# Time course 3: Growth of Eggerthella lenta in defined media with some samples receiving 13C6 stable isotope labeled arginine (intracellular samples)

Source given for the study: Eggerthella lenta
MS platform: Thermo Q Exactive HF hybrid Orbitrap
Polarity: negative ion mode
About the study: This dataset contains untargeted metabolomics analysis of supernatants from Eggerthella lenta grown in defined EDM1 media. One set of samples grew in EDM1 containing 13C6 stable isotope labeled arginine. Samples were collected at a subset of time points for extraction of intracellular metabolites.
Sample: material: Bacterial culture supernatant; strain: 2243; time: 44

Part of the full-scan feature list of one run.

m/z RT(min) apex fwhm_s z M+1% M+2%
329.1908 4.28 4.6e5 22 - - -
68.9958 4.28 2.5e5 8 - - -
61.9883 4.29 2.0e6 4 - - -
116.9286 4.29 2.0e5 22 - - -
91.0038 4.31 2.2e6 5 - - -
61.9883 4.33 2.0e6 7 - - -
116.0354 4.36 4.6e5 9 - - -
117.0195 4.37 3.8e5 4 - - -
68.9958 4.39 2.5e5 7 - - -
61.9883 4.44 2.0e6 4 - - -
241.8992 4.48 2.3e6 51 - - -
128.0355 4.48 4.8e5 5 - - -
245.8949 4.48 2.3e5 54 - - -
212.8849 4.48 2.0e5 66 - - -
91.0038 4.53 2.3e6 3 - - -
68.9958 4.53 2.1e5 5 - - -
91.0037 4.55 3.0e6 3 - - -
112.9857 4.55 2.1e6 34 - - -
117.0194 4.55 5.5e5 7 - - -
116.0354 4.55 4.2e5 18 - - -
224.9089 4.60 3.4e5 69 - - -
61.9883 4.63 2.1e6 8 - - -
214.8802 4.69 3.1e6 92 1 2 32
195.9061 4.69 1.9e5 48 - - -
91.0038 4.70 2.7e6 5 - - -
243.8993 4.70 5.8e5 54 - - -
168.8871 4.70 2.8e5 77 - - -
102.9488 4.70 2.6e5 62 - - -
130.0874 4.70 1.9e5 126 - - -
116.9286 4.70 1.9e5 16 - - -
116.0354 4.73 4.6e5 8 - - -
91.0038 4.80 2.8e6 9 - - -
117.0194 4.81 6.2e5 10 - - -
61.9883 4.82 2.0e6 9 - - -
312.0953 4.85 2.5e5 6 1 12 -
61.9883 4.86 2.0e6 4 - - -
117.0194 4.86 5.6e5 3 - - -
128.0356 4.87 4.6e5 5 - - -
91.0038 4.90 3.2e6 4 - - -
112.9857 4.90 1.4e6 4 - - -
91.0038 4.92 2.9e6 6 - - -
61.9883 4.99 1.8e6 4 - - -
89.0245 4.99 2.6e5 7 - - -
91.0038 5.06 2.9e6 5 - - -
61.9883 5.06 1.9e6 5 - - -
116.0354 5.07 5.8e5 13 - - -
89.0245 5.10 2.3e5 3 - - -
116.0353 5.13 5.1e5 4 - - -
61.9883 5.15 1.8e6 6 - - -
91.0037 5.20 2.7e6 7 - - -
197.8899 5.22 2.7e5 104 - - -
61.9883 5.23 1.9e6 6 - - -
91.0038 5.27 2.8e6 10 - - -
117.0194 5.29 8.3e5 18 - - -
128.0354 5.29 8.0e5 105 - - -
116.0354 5.29 6.4e5 22 - - -
61.9883 5.42 2.0e6 14 - - -
112.9857 5.42 1.1e6 5 - - -
91.0038 5.55 2.9e6 14 - - -
61.9883 5.56 1.9e6 4 - - -
61.9883 5.64 2.0e6 2 - - -
112.9857 5.64 1.2e6 66 - - -
61.9883 5.67 2.0e6 4 - - -
61.9883 5.76 1.9e6 4 - - -
220.1014 5.76 6.0e5 4 1 10 4
91.0037 5.79 2.8e6 8 - - -
61.9883 5.79 2.2e6 3 - - -
61.9883 5.81 1.8e6 4 - - -
91.0038 5.85 2.8e6 8 - - -
116.0354 5.85 5.7e5 8 - - -
61.9883 5.88 1.7e6 2 - - -
61.9883 5.90 2.0e6 5 - - -
116.0354 5.92 5.9e5 7 - - -
61.9883 5.99 2.0e6 5 - - -
91.0038 6.01 2.9e6 6 - - -
91.0038 6.06 2.9e6 25 - - -
61.9883 6.06 2.2e6 7 - - -
61.9883 6.22 2.2e6 4 - - -
146.9660 6.22 1.0e6 109 - - -
116.0354 6.22 5.7e5 8 - - -
61.9883 6.24 2.2e6 9 - - -
116.0354 6.25 5.5e5 5 - - -
61.9883 6.34 2.1e6 6 - - -
116.0354 6.37 4.9e5 3 - - -
61.9883 6.38 2.1e6 6 - - -
61.9883 6.43 2.1e6 7 - - -
180.8997 6.44 2.4e5 90 - - -
117.0194 6.49 8.7e5 23 - - -
116.0354 6.49 6.5e5 8 - - -
61.9883 6.50 2.0e6 7 - - -
141.8681 6.50 3.3e5 19 - - -
132.8679 6.51 1.1e6 65 - - -
134.8654 6.51 1.0e6 68 - - -
61.9883 6.53 2.0e6 4 - - -
136.8631 6.53 3.4e5 67 - - -
214.8802 6.55 1.1e6 21 - - -
216.8770 6.55 3.6e5 21 - - -
187.8612 6.56 4.7e6 21 - - -
189.8582 6.56 3.0e6 21 1 2 15
141.8681 6.56 4.2e5 3 1 2 56
